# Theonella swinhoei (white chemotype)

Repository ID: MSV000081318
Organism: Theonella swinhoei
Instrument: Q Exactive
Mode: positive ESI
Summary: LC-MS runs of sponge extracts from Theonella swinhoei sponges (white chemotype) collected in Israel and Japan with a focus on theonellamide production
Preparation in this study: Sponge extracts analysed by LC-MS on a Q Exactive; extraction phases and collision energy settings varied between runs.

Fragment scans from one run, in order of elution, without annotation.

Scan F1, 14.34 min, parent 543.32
{367.211 5, 287.127 10, 285.111 4, 241.121 3, 239.127 11, 217.087 4, 197.095 4, 195.101 3, 185.096 4, 179.107 3, 177.113 10, 175.076 4, 173.060 8, 171.117 3, 169.101 4, 167.070 8, 165.073 3, 149.060 3, 134.090 3, 133.086 40, 114.063 7, 113.060 100}

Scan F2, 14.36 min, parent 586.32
{367.212 17, 287.127 41, 285.112 22, 269.116 9, 241.122 11, 239.128 10, 239.106 9, 227.200 21, 225.112 9, 225.090 9, 217.086 9, 197.117 11, 197.096 18, 179.106 12, 177.112 27, 175.076 9, 173.060 26, 171.117 11, 169.101 11, 167.070 16, 153.091 9, 133.086 100}

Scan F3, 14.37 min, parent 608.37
{367.212 18, 355.070 22, 299.062 13, 285.009 16, 242.147 15, 241.143 100, 240.131 16, 239.127 75, 211.148 14, 198.121 13, 197.117 99, 195.102 29, 179.107 43, 177.112 19, 177.091 17, 175.076 12, 173.060 17, 169.101 11, 167.070 13, 151.112 29, 149.096 10, 133.086 80}

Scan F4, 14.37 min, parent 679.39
{241.143 14, 239.127 11, 225.111 4, 197.117 8, 195.102 3, 181.086 3, 179.107 8, 177.112 5, 177.091 3, 175.076 3, 173.060 11, 167.070 5, 153.091 4, 151.112 6, 149.096 3, 133.086 27, 123.117 3, 121.101 3, 114.063 7, 113.060 100, 109.065 2, 105.034 15}

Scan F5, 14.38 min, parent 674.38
{367.212 54, 287.128 100, 285.111 51, 277.181 26, 241.144 51, 241.122 31, 239.128 72, 227.201 56, 225.113 34, 217.086 32, 215.107 28, 211.148 32, 197.118 37, 197.097 61, 179.107 34, 177.113 72, 175.076 40, 173.060 85, 171.117 37, 169.101 43, 167.071 45, 153.091 29}

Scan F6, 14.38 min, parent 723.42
{242.147 2, 241.143 13, 239.127 10, 225.111 3, 197.117 7, 179.107 7, 177.112 6, 177.091 3, 175.075 3, 173.060 12, 167.071 5, 153.091 5, 151.112 5, 149.096 3, 149.060 2, 133.086 29, 123.117 3, 121.101 3, 114.063 7, 113.060 100, 109.065 2, 105.034 15}

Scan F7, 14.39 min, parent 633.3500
{367.212 14, 241.143 78, 240.131 17, 239.128 100, 225.112 7, 217.086 10, 197.117 47, 195.102 23, 193.122 8, 179.107 35, 177.113 17, 177.090 18, 175.076 10, 173.060 20, 169.122 6, 169.101 7, 167.070 12, 153.091 8, 151.112 24, 149.096 15, 149.060 7, 133.086 68}

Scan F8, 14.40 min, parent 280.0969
{226.893 2, 197.011 3, 180.003 7, 179.000 100, 177.005 4, 161.992 3, 160.989 54, 150.027 9, 149.023 84, 148.990 2, 136.953 49, 134.958 2, 131.987 2, 130.979 2, 118.943 49, 116.964 2, 116.948 2, 113.060 5, 90.948 8, 89.940 2, 72.938 3, 57.071 13}

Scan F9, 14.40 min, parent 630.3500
{367.211 21, 287.128 39, 285.111 22, 277.181 10, 241.140 13, 241.122 11, 239.128 16, 239.106 9, 227.201 24, 225.112 9, 215.106 10, 197.117 11, 197.096 21, 195.080 8, 179.107 12, 177.112 27, 175.076 13, 173.060 32, 171.117 12, 169.101 12, 167.070 15, 133.086 100}

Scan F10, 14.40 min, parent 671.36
{367.213 5, 327.159 9, 285.112 7, 255.138 5, 241.142 4, 239.128 5, 227.200 8, 211.148 15, 197.117 3, 185.096 4, 179.106 4, 177.112 8, 175.076 4, 173.060 13, 169.101 5, 167.070 4, 153.091 4, 151.112 3, 133.086 44, 114.063 7, 113.060 100, 105.034 18}

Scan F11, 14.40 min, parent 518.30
{367.211 4, 345.978 4, 344.976 13, 300.062 11, 299.062 43, 241.143 17, 239.127 15, 217.086 6, 197.117 19, 195.101 9, 179.107 10, 177.112 9, 177.091 5, 175.075 8, 173.060 12, 167.070 12, 167.055 10, 151.112 7, 149.045 7, 133.086 42, 114.064 6, 113.060 100}

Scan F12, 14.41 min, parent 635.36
{367.213 10, 242.146 13, 241.143 86, 240.131 11, 239.128 66, 225.111 24, 197.117 52, 195.102 14, 195.081 8, 181.086 15, 179.107 41, 177.112 24, 177.091 14, 175.076 12, 173.060 52, 167.070 28, 163.075 7, 153.091 14, 151.112 27, 149.096 14, 149.060 7, 133.086 100}

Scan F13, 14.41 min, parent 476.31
{285.111 4, 283.132 4, 241.143 8, 239.128 8, 197.117 15, 195.102 5, 185.096 5, 179.106 8, 177.112 12, 175.075 7, 173.060 10, 169.101 4, 167.070 7, 151.112 5, 149.060 5, 134.089 4, 133.086 62, 121.101 4, 114.063 6, 113.060 100, 106.052 5, 105.034 23}

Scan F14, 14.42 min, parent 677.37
{393.190 8, 367.213 12, 289.145 9, 277.181 8, 241.143 78, 240.131 18, 239.128 100, 225.112 12, 197.117 38, 197.097 8, 195.102 18, 193.122 9, 179.107 33, 177.112 24, 177.091 17, 175.076 12, 173.060 24, 169.101 10, 167.071 22, 153.091 11, 151.112 21, 149.096 15}

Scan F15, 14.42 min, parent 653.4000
{367.212 7, 285.111 9, 242.147 17, 241.143 100, 240.131 13, 239.127 28, 211.148 9, 198.121 10, 197.117 82, 195.101 8, 185.096 5, 180.110 7, 179.107 41, 177.112 15, 177.090 5, 175.076 6, 173.060 14, 169.122 7, 169.101 9, 167.071 9, 153.091 6, 151.112 25}

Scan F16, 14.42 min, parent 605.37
{367.212 21, 323.187 5, 277.180 8, 241.143 8, 240.131 12, 239.128 100, 219.102 5, 217.086 12, 197.117 9, 195.102 37, 193.122 5, 179.107 8, 177.112 15, 177.091 15, 175.076 12, 173.060 19, 167.107 6, 167.070 14, 153.091 7, 151.112 7, 149.096 11, 133.086 57}

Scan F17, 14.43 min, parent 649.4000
{368.215 3, 367.212 12, 277.180 5, 241.143 6, 240.132 12, 239.128 100, 219.101 3, 217.086 8, 197.118 6, 195.102 32, 193.122 5, 179.107 5, 177.112 10, 177.091 16, 175.076 8, 173.060 12, 167.107 4, 167.070 9, 157.086 4, 153.091 4, 151.112 4, 149.096 11}

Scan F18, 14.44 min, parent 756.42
{413.195 6, 323.163 4, 295.169 5, 255.138 4, 241.142 3, 239.128 5, 219.101 3, 211.148 3, 197.117 3, 179.107 3, 177.112 6, 175.076 7, 173.060 13, 169.101 4, 167.070 5, 153.091 4, 151.112 2, 149.060 3, 133.086 33, 114.063 6, 113.060 100, 105.034 18}

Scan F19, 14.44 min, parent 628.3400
{367.211 24, 287.128 29, 286.115 10, 285.112 56, 277.182 10, 241.144 14, 241.121 11, 239.128 23, 239.106 22, 227.200 38, 211.148 13, 197.117 14, 197.096 15, 195.081 14, 179.107 12, 177.113 26, 175.076 15, 173.060 44, 169.101 17, 167.071 21, 153.091 11, 133.086 100}

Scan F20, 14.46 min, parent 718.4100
{367.213 40, 287.128 85, 285.112 100, 243.102 40, 241.144 100, 241.122 56, 239.128 68, 239.106 52, 227.201 47, 225.112 41, 225.091 29, 219.101 31, 197.117 63, 197.096 80, 195.081 38, 179.107 48, 177.112 77, 175.076 57, 173.060 84, 171.117 40, 169.101 53, 167.070 50}

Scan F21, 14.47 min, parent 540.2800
{367.212 8, 287.128 11, 286.116 9, 285.112 46, 283.176 5, 241.143 6, 241.121 7, 239.106 16, 227.201 16, 213.091 6, 197.117 9, 197.096 7, 195.080 6, 179.107 7, 177.113 12, 173.060 16, 169.101 7, 167.070 15, 151.112 5, 133.086 49, 114.063 8, 113.060 100}

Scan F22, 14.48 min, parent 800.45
{414.199 22, 413.196 83, 395.183 21, 369.166 20, 367.192 23, 341.175 25, 323.164 41, 301.143 19, 295.169 39, 255.138 35, 241.143 37, 239.128 43, 219.101 21, 211.148 27, 197.117 25, 195.081 20, 179.107 23, 177.112 48, 175.076 41, 173.060 100, 169.101 26, 167.071 32}

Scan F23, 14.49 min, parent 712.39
{413.195 62, 369.166 19, 341.176 28, 323.162 32, 295.169 31, 255.138 32, 241.143 35, 239.128 52, 225.112 18, 219.101 22, 217.086 19, 211.148 22, 197.117 28, 179.107 29, 177.112 53, 175.076 51, 173.060 100, 169.101 26, 167.071 47, 153.091 29, 151.112 18, 149.060 19}

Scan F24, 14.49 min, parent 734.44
{435.239 17, 367.212 40, 328.163 28, 327.159 100, 283.172 24, 277.180 21, 255.138 66, 241.143 30, 239.127 30, 237.128 25, 217.086 22, 212.152 22, 211.148 100, 209.133 20, 197.117 23, 179.107 20, 177.112 54, 175.076 17, 173.060 57, 169.101 36, 167.071 28, 153.091 17}

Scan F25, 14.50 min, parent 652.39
{367.212 7, 242.147 16, 241.143 100, 240.131 16, 239.128 88, 198.121 11, 197.117 90, 195.102 26, 193.122 5, 180.110 5, 179.107 41, 177.112 12, 177.091 16, 175.075 8, 173.060 11, 169.123 8, 169.101 5, 167.071 7, 157.086 5, 153.091 5, 151.112 25, 149.096 11}

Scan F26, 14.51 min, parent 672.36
{367.212 12, 287.127 14, 286.115 21, 285.112 100, 241.144 10, 241.122 15, 240.111 10, 239.128 16, 239.106 43, 227.200 25, 213.091 11, 211.148 9, 197.096 14, 195.081 17, 185.096 9, 179.107 9, 177.112 26, 175.076 18, 173.060 30, 169.101 18, 167.070 14, 153.091 10}

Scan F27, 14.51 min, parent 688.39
{673.380 15, 367.212 29, 328.163 20, 327.159 87, 283.171 28, 277.181 15, 255.138 72, 241.142 21, 239.128 30, 237.128 25, 221.135 17, 212.152 18, 211.148 100, 209.133 17, 197.118 18, 179.107 18, 177.112 56, 175.076 21, 173.060 65, 169.101 37, 167.071 34, 153.091 20}

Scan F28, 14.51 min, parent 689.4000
{673.381 20, 435.239 19, 367.212 37, 328.163 19, 327.159 80, 283.171 32, 277.181 20, 255.138 74, 241.142 27, 239.127 39, 237.128 25, 225.110 19, 212.152 19, 211.148 100, 197.117 25, 179.107 24, 177.113 69, 175.076 25, 173.060 73, 169.101 44, 167.071 45, 153.091 21}

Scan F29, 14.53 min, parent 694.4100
{367.211 3, 283.154 2, 241.143 60, 240.131 16, 239.128 100, 217.086 3, 197.117 43, 196.105 3, 195.102 27, 193.122 4, 179.107 21, 177.112 5, 177.091 17, 175.075 4, 173.060 9, 169.122 3, 167.106 3, 167.070 4, 157.086 4, 153.091 3, 151.112 12, 149.096 12}

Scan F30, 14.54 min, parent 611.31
{611.302 24, 367.212 12, 355.070 27, 299.061 17, 285.112 34, 285.009 26, 242.146 18, 241.143 30, 239.128 19, 239.105 13, 239.095 10, 198.121 14, 197.117 36, 197.097 12, 195.081 10, 179.107 22, 177.113 22, 173.060 23, 169.101 14, 167.070 19, 151.112 16, 133.086 100}

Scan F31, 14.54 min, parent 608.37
{367.212 11, 355.070 17, 299.061 9, 285.010 12, 242.147 14, 241.143 100, 240.131 15, 239.128 86, 198.121 11, 197.117 96, 195.102 31, 179.107 42, 177.112 15, 177.091 15, 175.076 10, 173.060 23, 169.101 8, 167.070 15, 151.112 26, 149.096 14, 149.060 9, 133.086 65}

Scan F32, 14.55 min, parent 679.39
{677.314 8, 367.214 5, 242.147 15, 241.143 100, 240.131 18, 239.128 90, 225.111 10, 198.121 6, 197.117 42, 195.102 18, 193.122 9, 179.107 36, 177.113 14, 177.091 17, 175.076 8, 173.060 30, 169.122 6, 169.101 5, 167.070 15, 153.091 8, 151.112 25, 149.096 14}

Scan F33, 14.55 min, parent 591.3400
{355.070 22, 299.061 14, 285.010 36, 242.146 10, 241.143 83, 240.131 12, 239.128 63, 225.112 13, 197.117 56, 195.102 15, 179.107 44, 177.113 25, 177.089 13, 175.076 13, 173.060 58, 167.070 35, 153.091 13, 151.112 29, 149.096 15, 149.060 10, 133.086 100, 123.117 13}

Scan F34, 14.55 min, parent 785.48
{285.113 3, 242.147 17, 241.144 100, 240.131 40, 239.128 80, 239.107 3, 225.113 3, 198.121 8, 197.117 61, 196.105 8, 195.102 22, 193.122 5, 180.110 5, 179.107 35, 178.094 7, 177.113 7, 177.092 14, 175.075 5, 173.060 10, 169.122 6, 169.101 4, 167.070 5}

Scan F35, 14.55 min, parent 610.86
{367.213 14, 356.070 13, 355.070 34, 299.062 15, 285.112 44, 285.009 27, 242.147 18, 241.143 74, 239.128 27, 239.105 18, 227.201 13, 198.121 13, 197.117 68, 195.080 12, 179.107 40, 177.113 22, 173.060 27, 169.101 18, 167.070 21, 151.112 24, 149.060 11, 133.086 100}

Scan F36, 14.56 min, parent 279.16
{197.011 3, 180.003 6, 179.000 100, 177.005 5, 161.992 3, 160.990 49, 158.994 2, 150.027 7, 149.023 72, 136.953 17, 118.943 16, 116.964 2, 113.060 4, 109.032 3, 90.948 3}

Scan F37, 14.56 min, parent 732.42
{730.531 29, 717.406 21, 435.239 31, 367.212 49, 327.160 73, 283.170 34, 277.181 23, 255.138 75, 241.142 32, 239.127 46, 237.128 30, 221.135 22, 217.086 25, 211.148 100, 197.117 26, 179.107 26, 177.112 70, 175.075 27, 173.060 93, 169.101 42, 167.071 40, 153.091 28}

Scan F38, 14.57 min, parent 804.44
{367.213 35, 327.159 23, 286.116 23, 285.112 100, 283.132 39, 241.142 38, 241.122 23, 239.128 94, 239.106 54, 227.200 20, 225.112 42, 219.102 30, 213.091 22, 197.117 28, 197.096 30, 195.080 32, 179.107 32, 177.112 59, 175.076 52, 173.060 83, 169.101 35, 167.070 37}

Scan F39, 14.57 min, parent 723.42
{721.334 3, 247.111 3, 242.147 7, 241.144 41, 240.131 17, 239.128 100, 225.111 4, 197.117 16, 195.102 14, 193.122 9, 179.107 14, 178.095 3, 177.112 7, 177.091 16, 175.076 4, 173.060 15, 169.123 3, 167.107 4, 167.071 6, 157.086 3, 153.091 4, 151.112 10}

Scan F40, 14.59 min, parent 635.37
{242.146 16, 241.143 100, 240.131 19, 239.127 93, 225.112 16, 197.117 58, 195.102 23, 195.081 8, 193.122 8, 179.107 44, 177.113 22, 177.090 22, 176.094 11, 175.075 12, 173.060 43, 167.071 21, 157.086 8, 153.091 11, 151.112 33, 149.096 17, 149.060 8, 133.086 90}

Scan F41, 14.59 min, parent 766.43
{242.147 8, 241.143 75, 240.131 18, 239.128 100, 225.111 5, 221.117 2, 198.121 2, 197.117 24, 196.105 2, 195.102 14, 195.081 3, 193.122 8, 179.107 21, 178.094 3, 177.112 6, 177.091 15, 175.076 3, 173.060 10, 169.122 4, 169.101 3, 167.107 4, 167.071 5}

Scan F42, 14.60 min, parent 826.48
{413.198 2, 367.212 2, 285.169 3, 241.143 100, 240.131 11, 239.128 82, 225.112 3, 221.117 2, 219.101 2, 217.086 2, 197.117 57, 195.102 18, 195.082 2, 193.123 5, 179.107 34, 177.112 8, 177.091 12, 175.075 4, 173.060 10}

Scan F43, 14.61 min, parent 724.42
{242.147 18, 241.143 100, 240.131 38, 239.128 64, 225.111 6, 198.121 5, 197.117 37, 196.105 4, 195.102 11, 193.122 6, 180.110 4, 179.107 33, 178.094 4, 177.113 9, 177.091 12, 175.075 5, 173.060 22, 169.122 6, 167.107 4, 167.070 9, 153.091 6, 151.112 25}

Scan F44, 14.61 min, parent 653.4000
{285.111 8, 242.147 15, 241.143 100, 240.131 17, 239.127 35, 217.122 4, 198.121 11, 197.117 81, 195.102 9, 180.110 6, 179.107 39, 177.113 10, 177.091 7, 176.093 6, 175.075 6, 173.060 12, 169.122 9, 167.071 7, 165.073 4, 153.091 5, 151.112 23, 149.096 6}

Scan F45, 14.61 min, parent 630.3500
{367.212 11, 287.127 26, 285.112 33, 243.101 14, 241.143 16, 239.128 18, 239.106 13, 227.201 26, 225.091 14, 217.086 12, 215.107 11, 197.117 15, 197.096 20, 179.106 14, 177.113 25, 175.076 13, 173.060 37, 169.101 12, 167.070 19, 153.091 11, 151.112 12, 133.086 100}

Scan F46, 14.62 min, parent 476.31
{367.212 3, 277.181 3, 241.143 7, 239.128 7, 197.117 13, 195.102 4, 179.107 8, 177.112 9, 175.076 4, 173.060 11, 169.101 4, 167.070 8, 153.091 3, 151.112 5, 149.060 3, 134.089 3, 133.086 49, 121.101 3, 114.063 7, 113.060 100, 106.052 5, 105.034 22}

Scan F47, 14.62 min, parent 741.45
{299.063 2, 285.169 3, 242.147 20, 241.143 100, 240.131 28, 239.128 49, 198.120 9, 197.117 66, 196.105 6, 195.102 13, 193.122 2, 180.110 5, 179.107 35, 178.095 5, 177.113 2, 177.091 9, 175.076 2, 173.060 6, 169.122 7, 167.107 3, 157.086 3, 153.091 2}

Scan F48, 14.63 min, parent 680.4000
{285.112 9, 242.147 18, 241.143 100, 240.131 39, 239.128 70, 225.111 10, 198.121 7, 197.117 40, 195.102 14, 195.081 6, 179.107 35, 177.112 17, 177.091 16, 175.076 7, 173.060 31, 169.122 6, 167.070 16, 165.073 10, 153.091 11, 151.112 31, 149.096 12, 149.060 7}

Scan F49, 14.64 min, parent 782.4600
{413.196 2, 285.170 4, 241.143 100, 240.131 11, 239.128 82, 197.117 56, 195.102 20, 193.122 6, 179.107 32, 177.112 5, 177.091 13, 175.076 2, 173.060 8, 169.122 7, 167.107 2, 167.070 3}

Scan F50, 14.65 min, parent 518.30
{367.213 5, 344.976 7, 300.062 6, 299.061 27, 241.143 20, 240.132 4, 239.127 25, 217.086 4, 197.117 30, 195.101 12, 179.106 13, 177.112 9, 177.091 5, 175.076 8, 173.060 14, 167.070 13, 167.055 7, 151.112 8, 149.045 4, 133.086 37, 114.063 7, 113.060 100}

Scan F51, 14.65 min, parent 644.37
{367.212 11, 327.159 18, 285.111 10, 255.138 27, 241.142 11, 239.127 19, 237.128 11, 217.086 12, 211.148 23, 197.117 15, 197.096 10, 179.107 16, 177.113 26, 176.094 12, 175.076 15, 173.060 45, 169.101 14, 167.071 21, 165.073 10, 153.091 15, 151.112 11, 133.086 100}

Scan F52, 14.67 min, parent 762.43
{367.212 3, 241.143 8, 239.127 17, 225.112 9, 215.107 3, 197.117 6, 197.096 5, 195.102 4, 179.106 6, 177.112 6, 177.091 4, 175.075 4, 173.060 9, 169.101 4, 167.070 5, 153.091 4, 151.112 4, 149.096 4, 133.086 36, 121.101 3, 114.063 7, 113.060 100}

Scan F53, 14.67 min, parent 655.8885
{241.143 6, 239.128 3, 227.200 10, 225.112 2, 197.117 5, 197.096 3, 179.107 5, 177.112 4, 175.076 2, 173.060 6, 169.101 3, 167.070 4, 153.091 3, 151.112 4, 134.090 2, 133.086 29, 121.101 2, 117.091 3, 114.063 7, 113.060 100, 106.052 2, 105.034 14}

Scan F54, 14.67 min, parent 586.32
{287.127 19, 285.111 15, 269.117 8, 243.102 10, 241.144 11, 241.122 10, 239.127 13, 227.200 24, 225.091 13, 215.107 14, 197.117 11, 197.096 15, 185.096 8, 179.106 9, 177.112 26, 175.076 10, 173.060 28, 169.101 11, 167.070 19, 165.073 15, 153.091 11, 133.086 100}

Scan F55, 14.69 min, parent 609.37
{355.070 13, 285.111 9, 285.010 11, 242.147 13, 241.143 100, 240.131 15, 239.127 37, 227.200 10, 198.121 11, 197.117 81, 195.102 10, 179.107 43, 177.114 11, 177.091 8, 176.094 13, 173.060 19, 169.122 9, 167.070 13, 165.073 7, 153.091 8, 151.112 23, 133.086 60}

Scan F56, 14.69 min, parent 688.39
{367.212 3, 327.159 4, 255.138 5, 241.142 3, 239.128 4, 237.128 3, 217.086 3, 211.148 6, 197.117 3, 179.106 4, 177.113 7, 175.076 4, 173.060 11, 169.101 4, 167.070 6, 153.091 5, 151.112 3, 133.086 37, 114.063 7, 113.060 100, 109.065 3, 105.034 16}

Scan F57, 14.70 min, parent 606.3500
{285.112 4, 241.143 52, 240.131 15, 239.128 100, 197.117 48, 196.105 5, 195.102 35, 193.123 4, 179.107 20, 177.112 6, 177.091 15, 175.076 5, 173.060 9, 169.123 4, 167.107 4, 167.070 5, 165.073 7, 157.086 3, 153.091 5, 151.112 14, 149.096 11, 133.086 27}

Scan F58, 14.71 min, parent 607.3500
{285.112 5, 242.147 9, 241.143 67, 240.131 15, 239.128 100, 198.120 6, 197.117 69, 196.105 5, 195.102 35, 179.107 27, 177.112 8, 177.091 18, 175.075 5, 173.060 9, 169.122 5, 167.070 6, 165.073 9, 157.086 4, 153.091 4, 151.112 16, 149.096 11, 133.086 31}

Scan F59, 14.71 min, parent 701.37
{701.370 47, 699.355 21, 269.153 4, 241.142 6, 239.127 7, 227.200 11, 225.112 4, 197.117 5, 197.096 3, 179.106 6, 177.112 6, 175.075 4, 173.060 9, 169.101 3, 167.070 6, 153.091 4, 151.112 4, 149.096 3, 133.086 35, 114.063 8, 113.060 100, 105.034 17}

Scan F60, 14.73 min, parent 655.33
{655.330 100, 243.148 4, 242.147 26, 241.143 50, 240.131 4, 239.128 10, 219.138 5, 215.106 3, 198.121 17, 197.117 41, 197.097 5, 180.110 8, 179.107 24, 177.114 8, 175.075 4, 173.060 8, 169.122 5, 169.101 4, 167.071 7, 153.091 4, 152.115 5, 151.112 14}

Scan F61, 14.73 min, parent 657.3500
{657.344 96, 655.330 100, 315.159 8, 285.112 8, 269.153 11, 241.143 14, 239.127 9, 228.204 6, 227.200 43, 225.112 7, 219.138 6, 213.091 10, 197.117 13, 197.096 9, 179.106 13, 177.114 14, 173.060 17, 169.101 6, 167.070 16, 165.073 9, 153.091 8, 151.112 9}

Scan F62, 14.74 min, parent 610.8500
{355.069 21, 299.061 10, 285.010 20, 281.175 12, 242.147 25, 241.143 100, 239.127 18, 225.112 8, 219.138 14, 198.120 16, 197.117 92, 197.097 9, 179.106 51, 177.114 20, 176.094 11, 175.075 9, 173.060 21, 169.122 10, 169.101 10, 167.070 10, 151.112 32, 133.086 98}

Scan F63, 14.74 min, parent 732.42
{730.531 39, 712.521 23, 367.212 72, 327.159 55, 301.145 23, 283.171 29, 277.181 29, 255.138 65, 241.142 47, 239.127 67, 237.129 31, 225.110 25, 211.148 69, 197.117 39, 179.107 38, 177.113 73, 175.075 36, 173.060 100, 169.101 43, 167.071 63, 153.091 35, 151.112 24}
